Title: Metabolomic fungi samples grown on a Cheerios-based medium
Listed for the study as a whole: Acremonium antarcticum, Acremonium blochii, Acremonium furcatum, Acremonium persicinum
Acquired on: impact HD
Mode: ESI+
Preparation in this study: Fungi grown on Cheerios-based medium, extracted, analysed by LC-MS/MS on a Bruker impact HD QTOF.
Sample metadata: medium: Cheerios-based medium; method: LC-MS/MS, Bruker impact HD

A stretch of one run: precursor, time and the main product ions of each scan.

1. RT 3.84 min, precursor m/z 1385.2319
above 25% of base peak:
485.2141 503.2251 504.2284 923.4875 924.4908
below 25%:
420.1877 421.2712 486.2154 505.2337 903.4628 905.4799 906.4740 925.4972

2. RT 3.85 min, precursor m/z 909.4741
above 25% of base peak:
471.2000 485.2154 489.2097 490.2139
below 25%:
241.0962 258.1241 275.2017 281.1512 292.2269 310.2380 328.1289 420.1903 421.2709 443.2054 461.2155 472.2018 481.2219 486.2198 491.2130 503.2250 504.2240 909.4742

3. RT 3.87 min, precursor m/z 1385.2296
above 25% of base peak:
485.2143 503.2254 504.2289 923.4882 924.4904
below 25%:
420.1877 421.2712 486.2162 905.4744 906.4738 921.4775 925.4939 926.5005

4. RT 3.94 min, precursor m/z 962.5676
above 25% of base peak:
324.1929 537.3042 622.3576 707.4101 708.4161 792.4606 793.4677 877.5147 962.5693
below 25%:
225.1229 296.1975 299.1714 325.1948 384.2251 452.2505 453.2577 538.3043 539.3033 623.3588 624.3591 709.4118 794.4687 878.5200 879.5283 959.4286

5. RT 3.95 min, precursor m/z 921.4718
above 25% of base peak:
485.2151 486.2185 503.2256
below 25%:
170.1168 241.0976 258.1242 273.1851 281.1499 291.1960 308.2216 341.1616 419.2560 420.1887 457.2203 467.2032 487.2199 504.2285 921.4753

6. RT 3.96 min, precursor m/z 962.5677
above 25% of base peak:
324.1919 537.3029 622.3558 623.3589 707.4089 708.4124 792.4619 793.4684 877.5167 878.5190 962.5696
below 25%:
225.1228 296.1950 299.1729 325.1933 384.2263 452.2509 453.2570 469.2769 523.2881 527.2269 538.3070 545.2366 608.3398 624.3611 709.4131 794.4689 879.5179

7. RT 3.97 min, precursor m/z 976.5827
above 25% of base peak:
338.2074 551.3209 622.3569 636.3732 721.4253 722.4277 806.4794 807.4820 891.5327 892.5330 976.5859
below 25%:
225.1246 239.1379 299.1727 310.2114 324.1915 339.2100 384.2244 452.2518 466.2674 537.3050 538.3042 552.3215 623.3610 637.3761 723.4272 808.4852 893.5359

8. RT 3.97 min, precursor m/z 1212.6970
above 25% of base peak:
1212.6971
below 25%:
481.2213 485.2150 503.2292 708.4045 793.4617 807.4765 879.5060 893.5418 942.4545 945.4868 963.5789 964.5646 977.6191 1002.5667 1088.6548 1095.6157 1096.6172 1109.6344

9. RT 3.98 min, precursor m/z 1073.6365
above 25% of base peak:
622.3568 707.4086 792.4610 1073.6350
below 25%:
299.1708 324.1919 325.1936 384.2258 452.2516 480.2053 481.2259 485.2154 523.2883 537.3022 538.3034 614.8378 615.3385 615.8344 623.3569 708.4071 709.4155 793.4685 794.4605 877.5112 878.5132 879.5243 962.5734 963.5699

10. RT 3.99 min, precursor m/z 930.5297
above 25% of base peak:
199.1072 346.1763 397.2447 445.2451 446.2488
below 25%:
120.0798 312.1919 318.1812 347.1794 398.2488 486.2928 487.2959 756.4296 841.4821

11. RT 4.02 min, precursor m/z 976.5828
above 25% of base peak:
324.1917 537.3025 622.3562 721.4244 722.4280 806.4783 807.4813 891.5319 976.5834
below 25%:
225.1234 296.1975 299.1726 325.1948 338.2076 398.2382 452.2499 466.2661 538.3071 551.3172 552.3238 623.3602 624.3654 636.3708 637.3755 723.4299 808.4838 892.5346 893.5352

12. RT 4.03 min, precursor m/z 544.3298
above 25% of base peak:
140.0699 197.1284 211.1429 225.1233 239.1388 299.1708 324.1924 325.1893 384.2248 398.2386 410.2397 483.2925 495.2955 509.3048
below 25%:
72.0808 112.0752 141.0737 214.1169 240.1393 296.1975 313.1873 338.2078 385.2280 411.2453 469.2801 470.2774 484.2973 510.3103

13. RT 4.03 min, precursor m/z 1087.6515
above 25% of base peak:
721.4243 806.4784 1087.6517
below 25%:
299.1699 324.1915 338.2092 398.2415 452.2525 466.2663 537.3017 538.3077 551.3182 552.3206 622.3570 623.3589 636.3714 637.3738 722.4270 723.4296 807.4815 808.4835 891.5306 892.5325 893.5404 976.5858 977.5868

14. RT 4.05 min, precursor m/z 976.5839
above 25% of base peak:
324.1918 338.2075 537.3029 622.3563 636.3723 721.4249 722.4280 806.4787 807.4806 891.5320 976.5856
below 25%:
239.1381 296.1975 299.1720 325.1964 339.2125 398.2414 452.2511 466.2660 538.3056 551.3195 552.3213 623.3591 637.3756 723.4305 808.4846 892.5336 893.5376

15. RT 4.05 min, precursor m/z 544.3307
above 25% of base peak:
140.0699 211.1436 225.1234 239.1398 299.1718 324.1930 384.2244 398.2401 410.2405 483.2926 495.2929 509.3102
below 25%:
72.0809 112.0753 141.0739 197.1281 214.1195 240.1401 296.1975 313.1866 325.1888 338.2080 385.2284 411.2431 469.2765 484.2960 496.2960 510.3119

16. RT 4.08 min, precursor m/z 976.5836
above 25% of base peak:
338.2076 551.3195 636.3718 721.4252 722.4279 806.4785 807.4807 891.5306 976.5840
below 25%:
239.1386 299.1718 310.2120 324.1921 339.2100 384.2237 452.2503 466.2665 467.2697 537.3035 552.3214 622.3571 623.3600 637.3740 638.3774 723.4293 808.4834 892.5334 893.5368

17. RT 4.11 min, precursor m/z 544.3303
above 25% of base peak:
140.0700 211.1434 239.1393 299.1705 338.2089 384.2244 410.2397 469.2767 495.2935
below 25%:
72.0812 112.0748 141.0737 212.1452 214.1167 240.1424 310.2131 311.2169 325.1871 339.2109 385.2277 398.2380 411.2424 470.2819 483.2932 484.2936 496.2935 497.3060 541.3126

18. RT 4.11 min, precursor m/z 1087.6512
above 25% of base peak:
636.3714 721.4251 806.4761 1087.6517
below 25%:
299.1673 310.2121 324.1921 338.2069 339.2115 384.2260 466.2656 467.2687 485.2131 503.2270 537.3099 551.3175 552.3224 622.3555 637.3722 722.4275 723.4285 807.4789 808.4793 891.5307 892.5355 893.5383 976.5812 977.5828

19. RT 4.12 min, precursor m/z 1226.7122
above 25% of base peak:
1226.7118
below 25%:
125.0606 271.1178 338.2139 339.1562 355.1779 399.2427 485.2093 503.2276 552.3193 621.8677 629.3488 636.3729 637.3740 722.4282 723.4543 736.4247 807.4628 820.4945 821.5051 871.3792 905.5295 977.5829 991.5945 1016.5615 1109.6246 1110.6501 1224.7263

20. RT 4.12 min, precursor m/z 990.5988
above 25% of base peak:
338.2073 551.3191 636.3715 637.3749 735.4403 736.4429 820.4933 821.4968 905.5464 990.5991
below 25%:
239.1387 299.1716 310.2117 339.2105 398.2396 466.2657 467.2678 552.3210 553.3257 638.3804 737.4464 822.4999 906.5491 907.5513

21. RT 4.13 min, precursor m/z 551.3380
above 25% of base peak:
140.0699 211.1441 239.1388 299.1716 338.2073 398.2407 410.2399 483.2934 509.3079
below 25%:
72.0808 112.0749 141.0735 212.1474 214.1189 240.1412 300.1726 310.2135 313.1864 325.1873 339.2126 355.2304 384.2232 399.2425 411.2429 484.2953 497.3075 510.3116

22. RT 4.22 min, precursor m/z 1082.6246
above 25% of base peak:
346.1762 445.2453 446.2479
below 25%:
199.1075 312.1928 318.1805 347.1795 397.2460 398.2468 468.2824 539.3181 638.3885 671.3769 756.4281 757.4326 841.4806 842.4871 912.5172 913.5239 983.5565 1082.6283

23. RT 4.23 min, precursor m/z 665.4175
above 25% of base peak:
225.1238 239.1384 296.1963 324.1921 338.2077 384.2245 469.2767 554.3301 639.3835
below 25%:
72.0806 140.0700 158.1285 197.1285 211.1444 299.1716 325.1949 339.2127 385.2271 426.2755 470.2824 483.2924 495.2926 537.3112 555.3329 568.3497 580.3470 622.3560 640.3885

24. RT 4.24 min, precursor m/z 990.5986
above 25% of base peak:
338.2082 466.2659 551.3187 636.3729 637.3745 735.4418 736.4438 820.4925 821.4979 905.5468 987.4828 988.4828
below 25%:
239.1396 299.1712 310.2128 339.2087 398.2398 399.1072 409.2426 467.2718 483.2896 552.3220 638.3800 650.3827 737.4352 822.5002 906.5516 990.6064

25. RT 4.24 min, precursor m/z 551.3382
above 25% of base peak:
140.0707 211.1403 239.1394 242.2850 299.1716 338.2074 398.2395 410.2412 483.2939 509.3071
below 25%:
72.0799 97.0645 101.0590 112.0716 137.0552 139.0741 154.0845 157.0865 163.0756 240.1403 243.2887 251.1306 279.1177 339.2085 384.2266 399.2375 411.2448 549.2551

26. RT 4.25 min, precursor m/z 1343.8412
above 25% of base peak:
721.4243 806.4777 807.4813 891.5297 976.5836 977.5869 1087.6526
below 25%:
338.2071 537.3034 551.3192 622.3570 636.3707 637.3725 722.4298 735.4393 736.4440 808.4846 820.4940 821.4965 892.5336 893.5302 905.5400 978.5892 990.5987 991.6033 1088.6497 1089.6578 1101.6665

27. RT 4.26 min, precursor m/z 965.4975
above 25% of base peak:
485.2147 486.2171 503.2255
below 25%:
241.0957 258.1235 275.2013 281.1496 292.2274 352.2493 403.2599 420.1882 457.2213 463.2816 487.2209 504.2282 505.2310 613.2737 622.3550 707.4120 792.4626 937.5060 947.4856 965.5004

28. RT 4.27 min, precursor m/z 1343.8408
above 25% of base peak:
721.4235 806.4769 807.4808 891.5313 976.5839 977.5868 1087.6526
below 25%:
338.2069 537.3051 551.3184 552.3196 622.3550 636.3719 637.3750 722.4299 735.4382 808.4811 820.4951 821.4996 892.5335 893.5370 905.5479 978.5900 990.6016 991.6031 1088.6543 1089.6581 1101.6680

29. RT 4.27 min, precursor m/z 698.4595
above 25% of base peak:
140.0701 225.1232 239.1392 324.1928 338.2072 434.3484 537.3029 670.3911 689.5092
below 25%:
72.0806 197.1276 211.1432 226.1269 296.1951 299.1725 310.1757 325.1942 420.3333 435.3530 452.2518 519.4025 604.4564 605.4589 622.3566 669.4069 670.8912 671.3921 690.5097

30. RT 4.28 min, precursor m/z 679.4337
above 25% of base peak:
140.0703 211.1442 239.1392 338.2077 483.2941 568.3464 653.3983
below 25%:
72.0810 112.0743 158.1281 212.1467 240.1419 299.1711 310.2130 339.2105 368.2650 384.2245 398.2394 469.2753 484.2964 509.3092 551.3214 569.3490 594.3580 636.3712 654.4021

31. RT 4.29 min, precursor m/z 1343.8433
above 25% of base peak:
721.4255 806.4776 891.5298 976.5829 977.5868 1087.6506
below 25%:
324.1917 338.2069 537.3024 551.3175 622.3563 623.3577 636.3715 722.4292 735.4407 807.4796 808.4832 820.4922 821.4967 892.5336 905.5458 978.5898 990.5999 991.6018 1088.6550 1089.6619 1101.6667 1341.8131

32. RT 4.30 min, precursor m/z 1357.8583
above 25% of base peak:
636.3704 735.4401 820.4921 821.4966 905.5471 990.5995 991.6026 1101.6667
below 25%:
338.2068 466.2679 551.3194 552.3220 637.3734 736.4451 737.4465 822.4998 906.5493 907.5532 992.6082 1102.6699 1103.6753 1354.8214

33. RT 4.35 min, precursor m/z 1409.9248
above 25% of base peak:
1409.9248

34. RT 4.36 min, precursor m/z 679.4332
above 25% of base peak:
140.0700 211.1439 239.1388 338.2074 483.2928 568.3459 653.3989
below 25%:
72.0810 115.1230 158.1286 240.1417 299.1713 310.2129 339.2108 355.2334 368.2665 384.2249 398.2399 399.2440 466.2670 469.2783 484.2950 509.3097 551.3216 569.3483 594.3621 636.3719 654.4018

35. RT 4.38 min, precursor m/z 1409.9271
above 25% of base peak:
1409.9250

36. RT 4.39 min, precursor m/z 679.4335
above 25% of base peak:
140.0699 211.1439 239.1387 338.2076 483.2927 568.3455 653.3989
below 25%:
72.0807 158.1283 240.1420 299.1718 310.2125 339.2106 368.2659 384.2239 398.2397 399.2436 469.2766 484.2961 509.3105 551.3221 569.3485 594.3618 636.3730 654.4020

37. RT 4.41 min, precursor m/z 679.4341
above 25% of base peak:
211.1442 239.1392 338.2080 483.2935 568.3460 653.3994
below 25%:
72.0809 112.0753 140.0702 158.1285 240.1427 299.1714 310.2128 339.2108 355.2339 368.2659 384.2248 398.2406 466.2675 469.2779 484.2967 509.3090 551.3215 569.3492 594.3618 636.3734 654.4023

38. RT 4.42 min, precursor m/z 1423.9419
above 25% of base peak:
1423.9430

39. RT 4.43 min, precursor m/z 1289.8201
above 25% of base peak:
636.3719 721.4250 722.4285 792.4626 806.4785 807.4823 891.5296 892.5315 962.5690 976.5845 977.5872 1073.6375 1087.6516 1088.6578
below 25%:
338.2078 537.3021 551.3199 622.3563 637.3730 707.4094 708.4107 793.4649 877.5161 878.5179 963.5707 978.5914 1074.6395 1089.6595

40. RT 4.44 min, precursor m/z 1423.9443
above 25% of base peak:
1423.9431

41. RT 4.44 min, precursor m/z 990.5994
above 25% of base peak:
338.2077 551.3194 636.3715 637.3743 735.4412 736.4435 820.4935 821.4966 905.5473 990.6000
below 25%:
239.1392 299.1704 310.2132 339.2103 398.2397 466.2664 467.2675 483.2926 552.3218 638.3751 737.4483 822.4999 906.5499 907.5525

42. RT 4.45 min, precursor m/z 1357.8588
above 25% of base peak:
636.3708 735.4406 736.4449 820.4933 821.4960 905.5473 990.5991 991.6038 1101.6704 1354.8142 1355.8169
below 25%:
338.2066 466.2678 551.3195 637.3763 737.4459 822.5006 906.5491 907.5528 992.6025 1102.6716 1103.6740 1353.8135

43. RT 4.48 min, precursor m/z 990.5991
above 25% of base peak:
338.2078 551.3188 636.3720 637.3755 735.4407 736.4438 820.4937 821.4977 905.5474 990.5991
below 25%:
239.1386 299.1707 310.2129 339.2112 398.2406 466.2664 467.2683 483.2947 552.3219 638.3782 737.4470 822.5020 906.5503 907.5511

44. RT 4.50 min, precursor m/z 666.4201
above 25% of base peak:
140.0701 211.1439 239.1390 338.2081 483.2925 594.3616
below 25%:
72.0806 112.0751 212.1473 231.1705 240.1422 299.1719 310.2133 339.2110 342.2392 384.2249 398.2406 410.2401 484.2962 509.3088 510.3124 551.3228 568.3455 569.3492 595.3648 636.3732 653.3994 654.4036

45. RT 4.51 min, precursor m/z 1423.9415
above 25% of base peak:
1423.9406
below 25%:
420.1850 431.2271 445.2431 485.2201 489.2085 503.2239 504.2300 551.3184 742.4127 820.4791 827.4653 828.4743 841.4847 891.5011 892.4910 898.5066 929.4803 931.5020 969.5443 977.5813 990.6063 991.6096 1068.6044 1069.6017

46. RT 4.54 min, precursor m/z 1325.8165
above 25% of base peak:
1325.8174
below 25%:
338.2059 466.2721 485.2133 503.2257 504.2254 551.3185 636.3716 637.3763 735.4418 736.4431 820.4909 821.4938 891.4987 892.5040 905.5454 906.5486 913.4822 914.4802 977.5885 990.5969 991.6021 1088.6530 1101.6688 1102.6726 1239.7449 1240.7480 1323.8011

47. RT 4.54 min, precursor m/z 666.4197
above 25% of base peak:
140.0701 211.1439 239.1390 338.2080 483.2934 594.3618
below 25%:
72.0809 112.0752 231.1705 240.1419 299.1718 310.2130 339.2109 342.2393 384.2235 398.2400 410.2403 484.2957 497.3098 509.3086 510.3120 551.3232 568.3461 569.3491 595.3649 636.3718 653.3990 654.4028

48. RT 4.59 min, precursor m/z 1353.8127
above 25% of base peak:
1353.8127
below 25%:
338.2068 551.3201 552.3224 636.3735 637.3743 685.3940 685.8950 686.3947 735.4398 736.4421 737.4489 820.4938 821.4968 822.4997 905.5480 906.5502 907.5526 990.5984 991.6038 992.6072 993.6086 1101.6675 1102.6697 1103.6752 1104.6820 1239.7479 1240.7446

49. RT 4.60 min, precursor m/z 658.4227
above 25% of base peak:
140.0701 211.1441 239.1391 338.2080 483.2928 594.3615
below 25%:
72.0808 112.0751 217.1910 240.1419 299.1721 310.2130 326.2441 328.2600 339.2109 384.2247 398.2400 410.2400 484.2953 509.3093 510.3114 551.3234 568.3459 569.3485 595.3641 636.3715 653.3990 654.4028

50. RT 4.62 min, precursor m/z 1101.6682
above 25% of base peak:
636.3725 735.4407 820.4952 1101.6686
below 25%:
239.1387 299.1740 338.2079 339.2095 398.2402 466.2662 483.2908 551.3193 552.3212 637.3763 638.3787 736.4438 737.4455 821.4974 822.4973 905.5477 906.5519 907.5504 990.6002 991.6060

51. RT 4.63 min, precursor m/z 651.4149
above 25% of base peak:
140.0704 211.1442 225.1235 239.1391 324.1926 338.2078 384.2243 469.2772 483.2936
below 25%:
72.0808 197.1282 215.1753 240.1429 296.1974 299.1720 310.2134 325.1915 326.2442 339.2119 398.2392 410.2405 495.2936 509.3102 554.3316 568.3458 580.3467 594.3622 639.3834
